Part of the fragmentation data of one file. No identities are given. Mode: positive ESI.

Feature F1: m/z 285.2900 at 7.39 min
73.0886 ... 3.56; 86.9289 ... 4.51; 89.0409 ... 4.87; 100.1326 ... 3.63; 114.9477 ... 3.88; 140.8191 ... 3.75; 179.1839 ... 4.24; 198.8959 ... 13.31; 204.1866 ... 3.81; 233.9447 ... 3.57; 240.2322 ... 100.00; 241.2351 ... 11.96; 241.7417 ... 4.16; 267.1900 ... 3.74

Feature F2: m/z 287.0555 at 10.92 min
135.0015 ... 4.37; 140.1147 ... 4.40; 184.1696 ... 100.00; 218.9193 ... 16.02; 222.9065 ... 7.34; 240.2688 ... 14.34; 240.9183 ... 61.18; 241.2356 ... 12.56; 242.2478 ... 9.09; 259.0595 ... 9.01; 268.2276 ... 10.08; 268.2998 ... 11.69; 269.2319 ... 4.09; 287.0544 ... 13.44

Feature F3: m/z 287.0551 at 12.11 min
68.9710 ... 5.94; 184.1696 ... 100.00; 205.0284 ... 6.04; 213.0547 ... 6.89; 240.2691 ... 23.16; 240.9187 ... 43.90; 241.0481 ... 7.42; 241.2358 ... 20.65; 245.0451 ... 6.43; 259.0601 ... 11.72; 268.2274 ... 10.46; 268.2997 ... 15.16; 270.2428 ... 12.84; 287.0548 ... 20.47

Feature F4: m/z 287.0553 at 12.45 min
137.0230 ... 7.34; 184.1693 ... 100.00; 198.8904 ... 9.08; 213.0552 ... 8.85; 240.2686 ... 24.58; 240.9182 ... 46.88; 241.2354 ... 22.66; 242.2469 ... 6.67; 259.0597 ... 11.94; 268.2268 ... 14.77; 268.2643 ... 8.04; 268.2994 ... 18.82; 270.2419 ... 7.71; 287.0544 ... 16.66

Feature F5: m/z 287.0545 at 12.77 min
137.0232 ... 10.72; 184.1693 ... 100.00; 198.8904 ... 5.18; 213.0548 ... 8.27; 231.0651 ... 5.51; 240.2685 ... 16.88; 240.9181 ... 48.12; 241.2352 ... 22.96; 245.0435 ... 5.62; 259.0594 ... 18.09; 268.2268 ... 14.38; 268.2997 ... 13.27; 270.2413 ... 10.16; 287.0550 ... 23.16

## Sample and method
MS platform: LTQ Orbitrap
Run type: standard
Material: polyphenol standard compound
Extract: 75% methanol with 0.1% formic acid
Study: MSn study of polyphenol standards
Accession: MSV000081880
